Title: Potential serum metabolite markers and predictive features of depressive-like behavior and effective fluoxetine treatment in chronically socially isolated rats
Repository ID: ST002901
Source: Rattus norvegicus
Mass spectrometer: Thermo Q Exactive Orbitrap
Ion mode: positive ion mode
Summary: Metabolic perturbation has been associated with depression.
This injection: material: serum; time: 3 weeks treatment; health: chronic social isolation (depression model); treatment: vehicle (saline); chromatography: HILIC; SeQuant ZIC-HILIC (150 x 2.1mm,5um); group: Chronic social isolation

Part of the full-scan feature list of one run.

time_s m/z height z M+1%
592 172.9559 2.5e5 - -
592 140.1066 2.2e5 - -
592 219.1331 1.7e5 - -
592 223.9874 1.3e5 - -
592 82.0415 7.0e4 - -
592 106.0522 6.4e4 - -
592 76.0392 5.8e4 - -
595 61.0397 1.4e6 - -
595 245.1599 9.9e5 - -
595 263.0728 6.0e5 - -
595 189.1228 5.3e5 - -
595 213.9821 3.5e5 - -
595 141.0654 3.3e5 - -
595 130.1587 2.7e5 - -
595 367.1482 2.1e5 - -
595 297.1433 1.9e5 - -
595 194.1170 1.8e5 - -
595 102.1274 1.8e5 - -
595 174.9528 8.1e4 - -
599 275.1954 1.2e6 - -
599 118.0644 1.1e6 - -
599 144.1091 9.2e5 - -
599 84.0572 8.7e5 - -
599 260.1595 3.9e5 - -
599 67.0416 3.8e5 - -
602 121.0642 1.6e6 - -
602 118.0781 1.6e6 - -
602 118.0729 1.4e6 - -
602 127.0754 1.3e6 - -
602 191.1044 1.2e6 - -
602 84.0806 1.0e6 - -
602 156.0737 8.7e5 - -
605 236.1617 7.1e5 - -
608 255.1330 1.5e6 - -
608 110.0200 1.1e6 - -
608 180.0861 5.1e5 - -
608 154.9897 3.9e5 - -
608 168.0649 2.4e5 - -
611 203.1497 6.1e5 - -
611 82.0479 4.0e5 - -
611 166.0858 2.2e5 - -
615 121.0806 7.4e5 - -
615 68.0495 2.0e5 - -
618 157.0967 4.4e5 - -
618 128.0702 3.8e5 - -
618 124.0389 2.9e5 - -
618 786.5967 1.5e5 - -
618 759.5699 1.5e5 - -
618 188.0912 1.4e5 - -
618 98.0598 1.3e5 - -
618 810.5974 1.2e5 - -
618 175.1072 1.2e5 - -
618 312.1100 1.2e5 - -
618 813.6792 9.6e4 - -
618 61.0528 9.3e4 - -
618 510.3539 6.2e4 - -
621 456.1850 7.7e5 - -
621 148.0964 3.5e5 - -
621 212.0945 2.6e5 - -
621 158.0808 2.4e5 - -
621 230.1493 2.1e5 - -
621 76.0756 1.5e5 - -
621 782.5667 1.3e5 1 59
621 83.0677 1.3e5 - -
621 223.9877 1.2e5 - -
621 105.0674 1.1e5 - -
621 816.6990 7.7e4 - -
621 546.3508 4.5e4 - -
625 88.0755 1.6e6 - -
625 178.0858 1.5e6 - -
625 245.1488 6.8e5 1 14
625 88.0391 4.0e5 - -
625 108.0680 3.8e5 - -
625 204.1225 1.6e5 - -
625 79.0415 8.3e4 - -
625 106.0523 7.3e4 - -
625 297.1435 6.9e4 - -
625 85.0605 4.4e4 - -
625 200.2370 3.8e4 - -
625 73.0840 3.5e4 - -
625 164.0915 3.5e4 - -
628 138.9950 6.3e5 - -
628 197.0003 6.1e5 - -
628 86.0598 3.0e5 - -
628 224.0110 2.9e5 - -
628 171.1488 2.5e5 1 13
628 180.0214 2.3e5 - -
628 180.9894 1.4e5 - -
628 184.9851 1.3e5 - -
628 181.9878 1.1e5 - -
628 196.0163 9.9e4 - -
628 141.9579 9.7e4 - -
628 181.0140 8.9e4 - -
628 129.1020 8.6e4 - -
628 157.0057 8.1e4 - -
628 212.1488 6.4e4 - -
628 141.9829 5.8e4 - -
628 153.0104 5.6e4 - -
628 226.0115 5.5e4 - -
628 213.9823 5.1e4 - -
628 239.1480 5.0e4 - -
628 126.0659 5.0e4 - -
628 88.0504 5.0e4 - -
628 113.0707 4.5e4 - -
628 254.0935 4.3e4 - -
628 138.0911 4.1e4 - -
628 154.0858 3.9e4 - -
628 236.0830 3.8e4 - -
631 123.0550 1.0e6 - -
631 61.0398 1.0e6 - -
631 64.0158 1.0e6 - -
631 134.0809 1.0e6 - -
631 255.0968 6.2e5 - -
631 79.0289 4.0e5 - -
631 280.1382 3.8e5 1 13
631 194.1171 3.1e5 - -
631 195.1222 1.8e5 - -
631 103.0864 1.5e5 - -
631 66.0338 1.5e5 - -
631 146.1172 1.4e5 - -
631 231.1446 1.2e5 - -
631 216.1225 1.1e5 - -
631 213.1228 1.1e5 - -
631 196.0965 9.1e4 - -
631 151.0961 8.0e4 - -
631 125.1072 7.1e4 - -
631 227.0833 6.1e4 - -
631 241.0813 6.0e4 - -
631 222.0675 5.6e4 - -
631 302.1201 5.3e4 - -
631 152.0702 5.2e4 - -
631 217.1042 4.8e4 - -
631 168.1226 4.8e4 - -
631 199.1800 4.2e4 - -
631 180.1017 3.6e4 - -
631 371.3142 3.5e4 - -
631 83.0464 3.0e4 - -
635 62.0601 1.4e6 - -
635 123.0852 9.9e5 - -
635 105.0421 8.0e5 1 5
635 117.1020 6.2e5 - -
635 259.0917 5.4e5 - -
635 262.1277 3.0e5 - -
635 141.0656 1.9e5 - -
635 173.0781 1.2e5 - -
635 173.0916 8.7e4 - -
635 240.1052 8.5e4 - -
635 181.0079 7.9e4 - -
635 157.1080 7.4e4 - -
635 83.0708 4.8e4 - -
635 122.0963 4.5e4 - -
635 90.9765 4.2e4 - -
635 85.0840 4.1e4 - -
635 267.1711 4.1e4 - -
635 222.0853 3.9e4 - -
635 142.1101 3.8e4 - -
635 195.0566 3.5e4 - -
635 390.3352 3.1e4 - -
635 112.0866 2.7e4 - -
638 144.9819 7.7e5 - -
638 143.0812 4.4e5 - -
638 156.1016 1.3e5 - -
638 146.1650 1.3e5 - -
641 146.0807 3.5e5 - -
644 103.0388 1.5e6 - -
644 184.0937 3.5e5 - -
644 60.0808 3.5e5 - -
644 60.0803 3.1e5 - -
644 60.0795 1.1e5 - -
644 85.0267 1.1e5 - -
644 83.0397 6.4e4 - -
648 102.0912 1.2e6 1 7
648 284.0287 7.7e5 - -
648 140.9946 6.5e5 - -
648 162.0986 5.0e5 - -
648 144.0649 3.5e5 - -
648 162.0773 2.6e5 - -
648 112.8955 2.4e5 - -
648 100.1114 1.5e5 - -
648 358.8331 1.0e5 - -
648 139.9146 7.0e4 - -
651 274.8725 4.0e5 - -
651 166.9504 2.8e5 - -
651 442.7951 1.8e5 - -
651 212.9555 1.3e5 - -
651 526.7554 1.2e5 - -
651 91.9497 7.3e4 - -
654 222.0755 7.2e5 - -
654 267.1086 6.7e5 - -
654 187.1074 3.1e5 - -
654 233.0781 2.2e5 - -
654 106.9503 1.6e5 - -
654 534.2947 1.4e5 - -
657 247.1393 1.4e6 - -
657 189.1229 1.2e6 - -
657 156.0419 9.3e5 - -
657 84.0573 7.7e5 - -
657 760.9251 3.0e5 2 88
657 134.0810 2.8e5 - -
657 102.1275 2.3e5 - -
657 162.0912 2.0e5 - -
657 83.0682 1.3e5 - -
661 141.1132 8.2e5 1 8
661 195.0526 7.3e5 - -
661 209.0536 2.1e5 - -
661 158.0943 1.4e5 - -
661 220.0882 1.3e5 - -
661 189.0518 9.1e4 - -
661 181.0587 7.2e4 - -
661 163.0305 4.6e4 - -
661 85.0839 4.2e4 - -
664 144.9818 1.3e6 1 5
664 123.0852 1.2e6 - -
664 88.0755 5.9e5 - -
664 130.1588 5.1e5 1 9
664 88.0391 2.7e5 - -
664 129.0656 2.6e5 - -
664 179.0617 2.4e5 - -
664 127.0120 1.6e5 - -
664 230.1514 1.2e5 - -
664 88.1118 1.0e5 - -
664 69.0447 1.0e5 - -
664 125.1072 9.1e4 - -
664 240.1051 9.0e4 - -
664 342.3354 8.1e4 - -
664 146.0432 7.5e4 - -
664 204.1225 6.3e4 - -
664 151.0962 6.3e4 - -
664 222.0853 4.4e4 - -
664 126.0543 4.4e4 - -
667 60.0558 4.9e5 - -
667 158.1172 3.9e5 - -
667 442.1696 3.3e5 - -
667 195.1222 1.6e5 - -
667 146.1172 6.3e4 - -
667 128.1067 5.8e4 - -
671 127.0210 1.4e6 - -
671 212.1024 1.1e6 - -
671 171.0759 9.6e5 - -
671 147.0219 7.8e5 - -
671 127.0187 6.6e5 - -
671 163.9774 6.1e5 - -
671 148.0965 5.8e5 - -
671 130.0495 3.6e5 - -
671 138.0546 2.4e5 - -
671 173.0917 2.1e5 - -
671 168.0385 1.6e5 - -
671 189.0996 1.4e5 - -
671 215.1386 7.1e4 - -
671 96.0441 5.2e4 - -
671 170.1171 4.4e4 - -
671 72.0443 4.3e4 - -
674 245.0793 8.6e5 - -
674 86.0598 8.3e5 - -
674 207.0566 7.2e5 1 13
674 138.9949 6.6e5 - -
674 197.0003 5.4e5 - -
674 83.0576 5.1e5 - -
674 125.0150 5.0e5 - -
674 154.9898 5.0e5 - -
674 166.0414 4.6e5 - -
674 261.9935 4.4e5 - -
674 162.0756 4.1e5 - -
674 161.0916 3.6e5 - -
674 114.0547 3.2e5 - -
674 224.0110 2.9e5 - -
674 180.0213 2.4e5 - -
674 129.1019 1.7e5 - -
674 139.9875 1.7e5 - -
674 68.0495 1.6e5 - -
674 174.0869 1.5e5 - -
674 196.0163 1.4e5 - -
674 181.0140 1.3e5 - -
674 154.0857 1.2e5 - -
674 180.9892 1.1e5 - -
674 181.9879 1.0e5 - -
674 201.1228 9.6e4 - -
674 232.1285 9.1e4 - -
674 111.0551 8.6e4 - -
674 157.0056 7.8e4 - -
674 83.0804 6.7e4 - -
674 133.0625 6.4e4 - -
674 122.0962 5.9e4 - -
674 254.0934 5.7e4 - -
674 180.0863 5.7e4 - -
674 227.1381 5.4e4 - -
674 106.0860 3.4e4 - -
674 131.0894 3.3e4 - -
677 496.3382 1.2e6 1 24
677 131.0812 1.1e6 - -
677 217.1177 9.2e5 - -
677 91.0517 8.4e5 - -
677 128.0703 6.9e5 - -
677 61.0398 6.9e5 - -
677 520.3386 5.3e5 1 30
677 524.3696 4.6e5 1 33
677 146.0808 4.3e5 - -
677 142.0859 4.1e5 - -
677 544.3380 3.9e5 1 28
677 84.0442 3.6e5 - -
677 169.9854 3.6e5 - -
677 121.0622 3.3e5 - -
677 758.5664 3.2e5 1 45
677 112.0754 2.6e5 - -
677 212.0946 2.0e5 - -
677 522.3544 1.9e5 - -
677 98.0597 1.9e5 - -
677 782.5665 1.6e5 - -
677 810.5967 1.3e5 1 62
677 815.6970 1.1e5 1 38
677 786.5944 8.4e4 - -
677 703.5713 7.7e4 - -
677 124.0755 7.6e4 - -
677 133.0604 7.5e4 - -
677 227.0834 7.5e4 - -
677 141.9578 7.1e4 - -
677 228.1951 7.0e4 - -
677 126.0660 4.7e4 - -
677 344.1326 4.2e4 - -
677 199.1801 4.2e4 - -
677 182.0808 4.1e4 - -
681 83.0580 4.9e5 - -
681 97.0758 1.4e5 - -
684 70.0651 5.9e5 - -
684 67.0417 2.9e5 - -
684 166.0858 2.5e5 - -
687 164.0290 9.1e5 - -
690 134.0185 6.1e5 - -
690 269.9927 3.1e5 - -
690 300.0034 2.6e5 - -
690 189.1230 1.9e5 - -
690 184.0941 1.7e5 - -
690 80.9477 1.0e5 - -
690 81.0466 1.0e5 - -
690 542.3200 1.0e5 - -
690 83.0515 8.8e4 - -
690 181.0080 8.2e4 - -
694 62.9865 1.2e6 - -
694 270.9770 1.2e6 - -
694 106.0392 1.1e6 - -
694 784.8643 1.1e6 - -
694 91.9798 9.5e5 - -
694 140.0679 9.4e5 - -
694 104.9922 9.0e5 - -
694 65.0129 8.9e5 - -
694 105.0451 8.3e5 - -
694 737.3571 8.1e5 - -
694 771.3510 7.6e5 1 13
694 852.8511 7.3e5 - -
694 675.8757 6.5e5 - -
694 669.3701 6.0e5 2 47
694 78.0945 5.4e5 - -
694 105.0469 3.9e5 - -
694 879.8379 3.6e5 - -
694 542.9265 3.6e5 - -
694 607.8888 3.6e5 - -
694 406.9519 3.3e5 - -
694 532.8941 3.2e5 - -
694 85.6486 3.1e5 - -
694 601.3828 3.0e5 2 73
694 90.9719 1.9e5 - -
694 107.7266 1.8e5 - -
694 90.7300 1.7e5 - -
694 880.3388 1.7e5 - -
694 594.9178 1.7e5 - -
694 420.8841 1.3e5 - -
694 458.9441 1.1e5 - -
697 716.8774 1.6e6 1 17
697 600.8811 1.4e6 1 16
697 226.9421 1.1e6 - -
697 805.3443 8.7e5 2 51
697 777.8566 8.3e5 - -
697 703.3632 7.8e5 - -
697 811.8507 7.0e5 2 49
697 743.8630 6.7e5 - -
697 226.9361 5.8e5 - -
697 873.3319 5.6e5 2 57
697 158.9585 5.5e5 - -
697 641.8825 5.4e5 - -
697 839.3372 5.1e5 - -
697 90.9800 5.1e5 - -
697 709.8697 4.8e5 2 44
697 90.9728 4.5e5 - -
697 474.9391 4.4e5 - -
697 845.8438 4.3e5 - -
697 362.9019 3.8e5 - -
697 146.0186 3.1e5 - -
697 362.9068 2.9e5 - -
697 610.9130 2.8e5 - -
697 338.9642 2.8e5 - -
697 778.3575 2.1e5 - -
697 160.0754 1.8e5 - -
697 176.0292 1.7e5 - -
697 362.8954 1.6e5 - -
697 814.8744 1.4e5 - -
697 676.3777 1.4e5 - -
697 124.7234 1.3e5 - -
697 202.9899 1.3e5 - -
697 393.2967 1.2e5 - -
697 73.7333 1.0e5 - -
